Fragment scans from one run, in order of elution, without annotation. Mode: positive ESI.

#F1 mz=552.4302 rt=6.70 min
strong (>30%): 550.6270
medium (5-30%): 472.3717
weak (<5%): 473.3669 406.3300 198.1475 166.1267 169.1042 229.1655 295.3091 552.4230 497.3755 121.1007 258.1948 360.2425 93.0693 336.2430 446.3480 199.1499 549.3984 190.9020 282.2822 313.3293 400.3273 145.0962 181.1030 380.3253 550.6881 186.1768 286.0906 309.2312 393.3076 179.1442 550.5444 337.2390 548.7363 213.9871

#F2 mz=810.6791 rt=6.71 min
strong (>30%): 184.0748 807.5698
medium (5-30%): 806.5726 808.5801 806.6501 807.6523 264.2682 185.0781
weak (<5%): 792.6739 793.6706 265.2712

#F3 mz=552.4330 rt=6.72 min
strong (>30%): 550.6268
medium (5-30%): 472.3729 298.3472 552.4262 473.3775 205.1586 349.2578
weak (<5%): 235.1485 270.9717 550.5654 209.0715 80.9484 101.0747 550.1057 472.2823 363.1662 165.0700 388.3091 423.2186 269.1885 459.3987 549.2794 242.1967 162.0141 193.1952 210.1379 380.3136 328.2903 239.1859 301.1439 269.2228 356.0757 165.1234 166.1206 185.1356 209.2018

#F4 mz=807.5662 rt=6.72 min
strong (>30%): 184.0748
medium (5-30%): 807.5717 804.5519 185.0767 805.5574
weak (<5%): 146.9830 621.4869 745.4741 747.4722 125.0024

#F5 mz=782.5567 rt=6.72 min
strong (>30%): 184.0743 782.5657
medium (5-30%): 264.2682 780.5522 185.0800 604.6027
weak (<5%): 766.6523 586.6017 605.6118 778.5349 767.6540 282.2874

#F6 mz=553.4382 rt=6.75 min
strong (>30%): 550.6315 551.6311
medium (5-30%): 472.3677 551.5520 551.3494 296.3012 336.2373 282.2717 382.3182
weak (<5%): 90.9730 313.3322 310.3114 124.1176 468.9640 177.1661 265.1957 173.1268 402.7336 426.0500 511.3778 174.1403 260.2095 459.3085 474.3658 367.2932 473.3695 485.3604 171.1247 345.0797 366.2915 205.1542 213.9868 550.5500 295.3086 80.9488 221.1320

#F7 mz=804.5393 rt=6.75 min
strong (>30%): 184.0748
medium (5-30%): 804.5481 185.0770
weak (<5%): 745.4763 146.9825 621.4852

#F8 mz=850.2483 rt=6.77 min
strong (>30%): 355.0721 371.1053 299.0630 372.1083 356.0703 447.1229 341.0186 281.0511 445.1262 373.1020
medium (5-30%): 297.0793 446.1230 431.0933 357.0680 359.0327 223.0678 779.5377 503.1061 429.0865 846.5242 445.0945 816.1889 238.9178 816.2224 593.1969 449.0986 216.9274 301.0588 360.0262 719.4597 286.9199 374.1074 445.3002 764.9899 444.1194 505.1108

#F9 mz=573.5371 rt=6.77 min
strong (>30%): 573.5327
medium (5-30%): 184.0090 213.9843 242.8525 570.3893 119.0833 393.1834 571.2467 80.9476 571.5033 284.9121 333.8098 184.9838 343.7627 571.4342 570.5577 332.8421
weak (<5%): 455.2196 548.9443

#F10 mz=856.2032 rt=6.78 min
strong (>30%): 856.2008
medium (5-30%): 184.0768 372.1107 357.0655 373.0993 854.5558 371.1023 356.0764 796.5142 172.0326 204.9039 146.9800 299.0669 429.0883 240.1273 358.0666 575.5156 287.0054 359.0327 795.4583 446.1227 621.4872 139.0363 286.0227 344.0190 434.0603 607.4733 518.9931 197.9275 282.0522 725.5839 734.9243 222.0883 301.0625 454.7573 726.5640

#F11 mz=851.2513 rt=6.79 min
strong (>30%): 371.1036 355.0707 356.0743 372.1056
medium (5-30%): 446.1212 445.1161 359.0309 223.0658 373.1039 297.0849 429.0897 281.0547 239.0938 357.0741 282.0585 184.0718 447.1237 430.0883 671.5054 341.0198 224.0707 235.9178 299.0644 374.0983 214.1026 149.0466 734.7166 225.0589 780.5402 786.9985 358.0631 519.0991 779.5350 503.1004 80.0474 343.7696

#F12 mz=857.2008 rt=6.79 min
strong (>30%): 855.2054 857.2001
medium (5-30%): 854.5601 666.4992 855.5751 357.0646 671.4938 429.0959 796.5396 448.1221 597.3025 373.1053 410.9610 854.4855 418.0488 400.8211 743.3586 797.5102 299.0615 345.1207 264.2720 431.0826 359.0303 446.1235
weak (<5%): 430.0897 303.0602 343.0230 358.0698 619.4701 672.4971 77.9054 497.8392 803.5579 360.0214 356.0724 689.5820

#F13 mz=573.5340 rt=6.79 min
strong (>30%): 573.5302
medium (5-30%): 312.8331 530.9871 571.5123 400.2995 387.3168 540.4550 109.1003 513.1588 527.2558 571.4763 175.0107 503.4067 570.4456
weak (<5%): 295.0093 571.0824 379.2589 236.1992 527.6913

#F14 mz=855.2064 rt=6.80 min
strong (>30%): 855.2044 355.0710 356.0716
medium (5-30%): 372.1057 371.1024 447.1204 445.1230 671.5005 373.0920 851.2537 429.0858 357.0823 519.1384 358.0704 224.0640 448.1405 281.0523 446.1335 207.0390 343.0210 299.0678 783.5976 360.0630 440.7624 431.0783 542.4756 709.4188 163.9736 341.1650 344.9813 430.1098 797.4970 184.0763 795.4773 344.0071 589.4330

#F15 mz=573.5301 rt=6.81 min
strong (>30%): 573.5323
medium (5-30%): 186.0748 403.7288 226.9545 363.3017 443.9382 352.7960 337.8489 254.1394 571.2693 570.5943 126.1352 570.4438 571.3245 181.8807 290.8666 333.1598 410.8372 284.8106 177.0206 571.3803
weak (<5%): 570.3807

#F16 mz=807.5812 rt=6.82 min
strong (>30%): 184.0749
medium (5-30%): 807.5706 804.5553 805.5538
weak (<5%): 185.0778 745.4810 621.4846

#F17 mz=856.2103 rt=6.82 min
strong (>30%): 856.2048 854.5557 357.0714 372.1078 373.0982 795.5016 797.5160
medium (5-30%): 358.0701 852.5551 211.1515 770.5091 426.1692 277.1383 355.0841 671.4995 341.9165 488.7819 374.0963 403.3169 346.9663 432.0829 853.1594 190.0983 356.0812 513.1813 683.1012 785.5067 852.2435 401.1728 686.9724 446.8244 845.6664 244.8212 503.9553 89.0670 301.0753

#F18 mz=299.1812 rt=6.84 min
strong (>30%): 299.1808
medium (5-30%): 293.9877 282.2751 133.0832 255.2936 164.9950 274.9661 255.1372 297.2186

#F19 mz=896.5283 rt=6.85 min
strong (>30%): 828.5520 829.5643
medium (5-30%): 725.5603 778.5413 645.4828 830.5560 353.3294 769.4671 646.4711 305.9780 342.7664 896.5277 266.8508 875.5375 420.2569 623.5994 733.1693 511.4180 641.5273 774.5236 837.6874 770.5070 428.8573 677.5541 848.2457 578.1573 798.6982 479.0972 612.5204 735.4309 832.5574 854.5421 894.4767 726.5397 808.5782 836.3852

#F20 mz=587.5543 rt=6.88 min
strong (>30%): 587.5499
medium (5-30%): 585.4642 248.8603 341.7760 123.1181 568.4692 391.1587 226.9570 225.8767 184.0782 249.1108 269.8701 540.9489 80.9470 299.1836 585.4192 180.8873 388.8743 289.1727 353.0256

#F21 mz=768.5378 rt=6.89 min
strong (>30%): 627.5355 184.0757 628.5350
medium (5-30%): 341.3077 725.5548 101.0715 629.5399 175.1527 627.4690 765.6329
weak (<5%): 399.2924 766.5721 536.6882 715.4455 211.2056 469.3201 264.2675 274.8701 361.2789 437.9686 190.9081 445.1359 291.9014 387.0889 588.2191 603.5314 621.9701 202.9700 393.2020 765.5513 83.0100 120.9661 184.0161 256.8176 398.9205 649.5634

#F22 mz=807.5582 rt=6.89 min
strong (>30%): 184.0745
medium (5-30%): 807.5673 804.5491 805.5592 185.0770
weak (<5%): 621.4807 146.9816 745.4891

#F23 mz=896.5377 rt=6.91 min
strong (>30%): 828.5571 829.5644
medium (5-30%): 769.4780 725.5627 896.5359 770.4810 645.4891 342.7786 372.9626 651.5639 405.1241 230.1478 543.4822 894.7112 325.1767 510.7285 557.7626 641.4802 646.4965 456.7150 494.2396 572.4707 488.7751 769.5211 240.9484 561.4974 596.8252 624.5025 653.0709 216.9228 774.4885 836.4926 478.3289 851.4219 420.8770 608.2304

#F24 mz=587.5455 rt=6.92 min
strong (>30%): 587.5530
medium (5-30%): 99.0435 585.4555 181.0059 284.2829 510.4223 282.8204 218.9220 500.9933 184.8931 531.0818 312.0868 435.9987 430.1346 253.1004 519.2596 206.8930 360.3243 585.5469 300.1494
weak (<5%): 585.3970 345.9755 497.3054 539.5282 317.0261 582.2419

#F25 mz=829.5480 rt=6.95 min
strong (>30%): 829.5559 769.4731 645.4834 184.0754 770.4859
medium (5-30%): 771.4820 646.4875 623.4905 146.9826 624.5007 827.5587 264.1767
weak (<5%): 86.0975 305.9843 226.9540 549.9637 343.2205 560.2601 232.9082 804.5551 825.5433 647.4983 166.1143 164.9948 185.0802 550.3314 119.0857 647.4041 742.5378 772.4786 443.2353 649.4968 80.9463 381.7550 494.8038 467.1549

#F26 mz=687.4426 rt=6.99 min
strong (>30%): 685.4350
medium (5-30%): 687.4354 685.5386
weak (<5%): 684.4349 567.7591 685.3368 375.2049 239.1325 123.0413 319.2245 101.0724 190.9095 259.2469 415.2545 399.1966 529.5191 124.0458 226.9470 379.3035 116.1025 645.9949 234.8972 273.0723 204.9966 684.0856 336.9377 626.1669

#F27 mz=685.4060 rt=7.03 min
strong (>30%): 683.3823 80.9499 317.2141 664.4608 548.7254 314.9649 505.2106 115.9634 465.0432 516.2068 471.8880 190.9010 478.7446 666.4665 412.9614 298.0307 683.4554 401.9444 629.5009 382.3167 541.1367 561.3965 467.2731 550.6812 608.3840 679.9069 615.4940 665.4543 683.5129 682.3775

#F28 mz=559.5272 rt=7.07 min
strong (>30%): 159.9732 195.1059 197.0811 481.1246 195.0587 196.8623 226.9800 556.5448 432.9657 277.1212 279.9676 429.1068 490.9814 186.9109 344.7729 369.3534 557.4399 493.1009 342.7892

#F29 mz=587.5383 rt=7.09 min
strong (>30%): 529.2075 585.8311 585.4495 216.9285 309.3288 479.9207 389.1895 226.9575 350.8150 340.9617 235.9067 584.4916 474.3156 299.3059 584.4081 80.9379 353.2421 497.9125 445.9544 141.0471 482.8190

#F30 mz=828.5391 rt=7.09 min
strong (>30%): 645.4828 769.4739 646.4922 770.4873 184.0728
medium (5-30%): 146.9826 771.4871 647.4855 623.4970 514.2453 151.0963 185.0794 671.4998 540.4857 825.4724 788.4975 645.4313 380.9589 260.0397 278.8821 432.2060 771.4187 826.4720 319.2601 697.5397 769.5805 825.5637 442.2505
weak (<5%): 825.3989 257.9367 278.2906 491.4073 687.0286 826.8126 305.1701 521.2760

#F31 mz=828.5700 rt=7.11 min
strong (>30%): 769.4786 645.4829 770.4873 646.4962
medium (5-30%): 623.5114 771.4796 184.0721 305.9846 825.4761 300.8990 550.3326 624.5054 146.9824 282.2044 86.0959 601.4772 772.4918 206.8904 755.5573 825.6194 645.4092 379.9034 263.0893 352.8099 497.7366 520.2633 668.3925
weak (<5%): 217.0198 323.1169 384.7764 795.5198 628.7449 645.5897 707.0050 826.3777 312.7818

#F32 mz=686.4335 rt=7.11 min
strong (>30%): 686.4401
medium (5-30%): 317.2194 430.0851 416.9622 360.0309 239.1068 684.2079 429.0859 90.9775 651.4195 684.6494 190.9068 684.1309 433.0945 101.0680 516.8756 381.8800 516.9523 200.9528 296.1079 519.9844 254.8770 359.0344 684.4539 342.0140 485.6938 673.0178 299.0652 342.8096 562.2817 401.9861 445.1237 684.7211 431.0892 625.0311 637.4551

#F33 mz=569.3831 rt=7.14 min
strong (>30%): 569.3795 457.2622
medium (5-30%): 566.6188 109.1002 312.3135 120.9679 158.9541 213.1654 238.0034 226.9572 260.9540 241.1858 486.9743 164.9251 284.2985 301.1986 175.0321 352.9026 484.9536 173.0956 519.0143 216.9361 282.2784 283.2577 396.1129 406.0164 332.8146 567.5577 356.9264 531.2592

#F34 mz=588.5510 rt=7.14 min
strong (>30%): 588.5587 216.9254 218.9235
medium (5-30%): 585.4401 306.2977 80.9510 586.4518 309.2074 185.1396 585.2792 525.4208 395.9320 256.8175 249.1494 527.4473 242.8428 518.8309 286.9753 315.0148 373.0786 530.3768 519.1565 254.8221

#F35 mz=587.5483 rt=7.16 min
strong (>30%): 587.5479
medium (5-30%): 326.8985 248.8608 138.9078 351.9780 80.9413 315.1867 426.8899
weak (<5%): 361.2298 299.1435 418.7978 135.0015 344.7623 502.0025 420.8786 217.0264 584.5560 542.4195 585.5323 420.0513 585.4450

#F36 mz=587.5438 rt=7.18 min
strong (>30%): 587.5488
medium (5-30%): 82.9498 216.9300 585.4489 80.9523 299.1412 191.9039 248.9412 123.1151 164.9997 235.1328 294.9456 487.9229 90.9752 240.9949 546.3726 197.0995 551.4242 335.1470
weak (<5%): 540.0130 248.8666 343.7964 526.4261 236.8969 234.1878 528.4165 584.6976 224.8571 286.9281 585.4028 352.9046 268.8081 417.2216

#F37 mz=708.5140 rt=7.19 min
strong (>30%): 663.4540 708.5214 551.3271 664.4641 495.2698 607.3957
medium (5-30%): 184.0789 552.3315 665.4583 608.3965 570.3967 158.9663 440.2055 661.9152 673.0375 372.8178 307.1164 439.1972 148.0342 254.9895 284.2942 342.0857 553.3331 704.4466 186.0870 402.8176 609.3994 624.5624 273.1468 466.3347 705.0424 446.1295 647.5541 663.7474 705.5027 401.3818

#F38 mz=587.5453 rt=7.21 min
strong (>30%): 587.5513
medium (5-30%): 80.9460 226.9558 366.9853 541.2083
weak (<5%): 584.3862 529.2252 251.0149 293.2474 301.1789 585.4646 180.9308 137.0580 341.1594 414.8416 107.9702 132.9885 190.9079 227.9481 584.9775 352.9046 472.7206 248.8819 258.8901 320.8892 408.0340 463.2908 284.8200 441.3506 300.9354 221.9997 528.2047 585.3569

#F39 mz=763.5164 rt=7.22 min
strong (>30%): 101.0716
medium (5-30%): 627.5381 330.2798 216.9189 405.1303 267.2733 134.1026 718.4835 760.5677 125.0013 183.0646 595.2867 651.9502 700.1232 367.2073 623.5000 340.9568 645.4858 341.3017 352.8310 500.9842 361.2766 761.5633 267.0001 542.3318 185.0798 415.0457 628.5518 760.5110 325.2296 717.9336 297.0094 399.2030 424.8235 599.4591 624.4258

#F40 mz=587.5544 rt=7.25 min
strong (>30%): 587.5500
medium (5-30%): 299.1360
weak (<5%): 507.9628 209.9153 570.9882 226.9544 490.2499 519.2572 535.2444 80.9458 82.9462 156.9875 175.9548 201.9193 224.8559 342.0403 390.7909 415.7580 140.0705 216.9259 368.0878 284.9116 223.8863 248.8644 276.1003 359.8657 418.7675 541.4611 269.8690 511.3752 307.2851 303.8033 494.0053 585.4445 228.9886 584.5296

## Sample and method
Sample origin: Homo sapiens
MS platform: maXis
Preparation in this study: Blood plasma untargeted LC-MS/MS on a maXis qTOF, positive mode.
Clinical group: before antibiotics
Time: 240 min after dosing
Method: LC-MS/MS positive mode maXis
Treatment: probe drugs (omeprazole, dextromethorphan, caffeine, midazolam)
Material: blood plasma
Project: INN - Drug Metabolism Blood
